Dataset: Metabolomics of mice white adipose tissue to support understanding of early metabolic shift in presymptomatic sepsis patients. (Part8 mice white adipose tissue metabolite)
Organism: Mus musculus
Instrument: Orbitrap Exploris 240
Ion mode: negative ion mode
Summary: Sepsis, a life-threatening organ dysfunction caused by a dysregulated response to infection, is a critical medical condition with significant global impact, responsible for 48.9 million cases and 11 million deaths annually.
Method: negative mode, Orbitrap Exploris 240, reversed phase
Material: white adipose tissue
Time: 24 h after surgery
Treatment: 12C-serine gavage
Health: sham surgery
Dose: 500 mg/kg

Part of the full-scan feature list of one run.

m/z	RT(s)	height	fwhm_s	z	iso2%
490.168	545	6.0e4	3	-	-
508.135	545	5.9e4	3	-	-
417.208	545	5.8e4	6	-	-
498.105	545	5.3e4	5	-	-
476.104	545	5.3e4	3	-	-
593.099	545	5.1e4	3	-	-
444.166	545	5.0e4	3	-	-
463.151	545	4.8e4	4	-	-
126.905	545	4.0e4	26	-	-
117.000	545	3.5e4	33	-	-
223.951	545	3.2e4	16	-	-
514.148	546	1.4e5	4	-	-
508.086	546	5.7e4	4	-	-
384.874	546	4.9e4	7	-	-
402.867	546	4.8e4	68	-	-
189.940	546	3.8e4	9	-	-
417.848	546	3.1e4	10	-	-
318.798	546	5.2e4	69	-	-
455.188	546	4.6e4	10	-	-
390.872	546	3.7e4	21	-	-
152.978	546	3.5e4	8	-	-
462.878	547	7.3e4	9	-	-
598.854	547	4.6e4	30	-	-
327.906	547	3.5e4	8	-	-
573.789	548	4.0e4	15	-	-
179.903	548	3.3e4	9	-	-
522.192	548	9.2e4	5	-	-
555.226	548	6.1e4	3	-	-
524.188	548	5.4e4	3	-	-
582.882	548	3.1e4	5	-	-
219.951	549	8.7e4	10	-	-
463.890	549	3.0e4	12	-	-
102.934	550	7.9e4	12	-	-
209.919	550	3.7e4	4	-	-
466.796	550	3.4e4	6	-	-
538.801	550	3.0e4	10	-	-
293.179	550	5.6e4	5	-	-
271.228	550	5.2e4	7	-	-
690.750	550	5.1e4	28	-	-
147.939	550	3.7e4	14	-	-
667.703	550	3.5e4	5	-	-
306.908	550	3.5e4	6	-	-
288.936	550	3.3e4	4	-	-
511.827	551	6.2e4	9	-	-
308.864	551	4.8e4	41	-	-
406.121	551	4.4e4	7	-	-
187.842	551	3.6e4	6	-	-
403.849	551	3.4e4	6	-	-
221.842	551	3.2e4	20	-	-
159.008	551	3.2e4	8	-	-
506.204	552	1.3e5	4	-	-
557.202	552	9.4e4	4	-	-
567.157	552	7.2e4	3	-	-
163.978	552	4.9e4	5	-	-
635.145	552	4.8e4	3	-	-
414.851	552	4.1e4	12	-	-
530.792	552	4.1e4	17	-	-
136.906	552	3.9e4	4	-	-
121.923	552	3.7e4	18	-	-
468.816	552	3.4e4	11	-	-
146.884	552	3.3e4	5	-	-
263.866	552	3.1e4	13	-	-
357.922	552	3.0e4	14	-	-
457.311	552	2.9e4	6	-	-
127.942	552	4.7e4	41	-	-
416.150	552	4.4e4	7	-	-
87.925	552	4.2e4	25	-	-
187.097	552	3.4e4	7	-	-
398.887	552	2.8e4	8	-	-
327.831	553	5.7e4	45	-	-
222.901	553	5.1e4	30	-	-
295.882	553	4.6e4	30	-	-
556.817	553	4.0e4	16	-	-
538.826	553	4.0e4	14	-	-
348.839	553	3.6e4	38	-	-
483.792	553	3.1e4	9	-	-
426.103	553	2.8e4	5	-	-
219.950	554	8.4e4	15	-	-
187.889	554	4.2e4	67	-	-
182.902	554	3.1e4	8	-	-
406.862	554	3.3e4	12	-	-
519.778	555	4.2e4	12	-	-
147.942	555	3.9e4	33	-	-
184.890	555	3.8e4	16	-	-
384.874	555	3.8e4	28	-	-
102.957	555	3.0e4	11	-	-
373.204	556	1.4e5	3	-	-
510.133	556	1.0e5	3	-	-
520.162	556	6.8e4	7	-	-
564.061	556	6.7e4	4	-	-
434.049	556	6.6e4	3	-	-
701.961	556	5.5e4	3	-	-
436.046	556	4.7e4	3	-	-
389.176	556	4.2e4	3	-	-
533.139	556	3.6e4	3	-	-
350.858	556	2.9e4	5	-	-
480.103	556	1.3e5	5	-	-
699.962	556	1.1e5	5	-	-
418.130	556	1.0e5	4	-	-
431.107	556	1.0e5	3	-	-
423.075	556	8.1e4	3	-	-
470.074	556	7.4e4	4	-	-
402.066	556	5.8e4	3	-	-
447.093	556	5.1e4	4	-	-
461.179	556	5.0e4	3	-	-
476.088	556	4.6e4	3	-	-
452.108	556	4.3e4	3	-	-
482.100	556	4.0e4	3	-	-
490.132	556	3.9e4	3	-	-
330.826	556	3.5e4	5	-	-
288.937	556	3.0e4	7	-	-
130.984	556	2.7e4	11	-	-
305.870	557	3.6e4	20	-	-
324.908	557	3.4e4	34	-	-
624.755	558	4.8e4	69	-	-
756.741	558	4.5e4	18	-	-
417.849	558	3.4e4	3	-	-
386.860	558	3.1e4	7	-	-
630.764	558	3.0e4	4	-	-
538.800	558	2.9e4	5	-	-
218.952	558	2.9e4	5	-	-
166.994	558	2.8e4	8	-	-
602.764	558	2.8e4	8	-	-
250.145	558	7.8e4	3	-	-
748.724	558	2.9e4	10	-	-
371.292	559	6.3e4	3	-	-
214.926	559	2.9e4	5	-	-
314.849	560	3.8e4	5	-	-
474.192	560	3.6e4	13	-	-
414.851	560	3.4e4	22	-	-
321.872	560	3.3e4	8	-	-
306.908	560	3.0e4	7	-	-
141.936	560	2.9e4	10	-	-
690.694	560	3.3e4	5	-	-
592.763	560	2.7e4	9	-	-
576.862	561	3.3e4	23	-	-
330.899	561	3.0e4	8	-	-
204.897	562	4.3e4	45	-	-
617.767	562	4.2e4	31	-	-
738.768	562	4.1e4	32	-	-
119.033	562	3.6e4	18	-	-
594.838	562	2.8e4	8	-	-
860.679	562	3.5e4	7	-	-
407.879	562	3.3e4	9	-	-
216.870	562	3.0e4	16	-	-
223.951	562	2.8e4	9	-	-
156.895	563	4.4e4	52	-	-
390.873	563	4.1e4	16	-	-
355.849	563	3.6e4	7	-	-
672.780	563	3.5e4	26	-	-
556.817	563	3.1e4	6	-	-
778.711	564	3.6e4	10	-	-
507.169	564	3.4e4	6	-	-
330.827	564	3.2e4	4	-	-
147.939	564	2.8e4	11	-	-
494.192	564	7.0e4	11	-	-
159.887	564	3.8e4	18	-	-
507.876	564	2.8e4	28	-	-
176.949	565	2.8e4	11	-	-
361.167	565	9.0e4	3	-	-
378.157	565	7.1e4	3	-	-
515.201	565	6.2e4	9	-	-
305.861	565	5.2e4	45	-	-
498.785	565	5.2e4	14	-	-
231.871	565	4.4e4	63	-	-
429.154	565	4.3e4	3	-	-
203.074	565	3.7e4	9	-	-
502.224	566	1.0e5	9	-	-
505.173	566	8.8e4	10	-	-
200.859	566	8.3e4	3	-	-
102.934	566	8.2e4	16	-	-
564.197	566	6.4e4	8	-	-
83.931	566	5.4e4	20	-	-
289.895	566	5.1e4	70	-	-
174.926	566	4.9e4	21	-	-
793.691	566	4.2e4	5	-	-
104.929	566	4.1e4	14	-	-
174.951	566	3.8e4	49	-	-
570.212	566	3.4e4	3	-	-
468.816	566	3.4e4	17	-	-
202.929	566	3.2e4	26	-	-
486.161	566	3.2e4	3	-	-
538.802	566	2.7e4	4	-	-
539.102	567	1.3e5	5	-	-
461.159	567	1.2e5	8	-	-
794.084	567	7.2e4	10	1	-
607.090	567	6.4e4	5	-	-
784.056	567	4.2e4	9	-	-
141.936	567	3.9e4	8	-	-
515.823	567	3.6e4	9	-	-
274.960	567	3.4e4	4	-	-
451.808	567	2.7e4	7	-	-
471.115	567	1.2e5	8	-	-
675.078	567	7.0e4	8	-	-
511.828	567	6.6e4	9	-	-
204.018	567	5.9e4	28	-	-
274.859	567	4.8e4	42	-	-
297.925	567	4.5e4	50	-	-
141.868	567	3.8e4	22	-	-
766.695	567	3.7e4	8	-	-
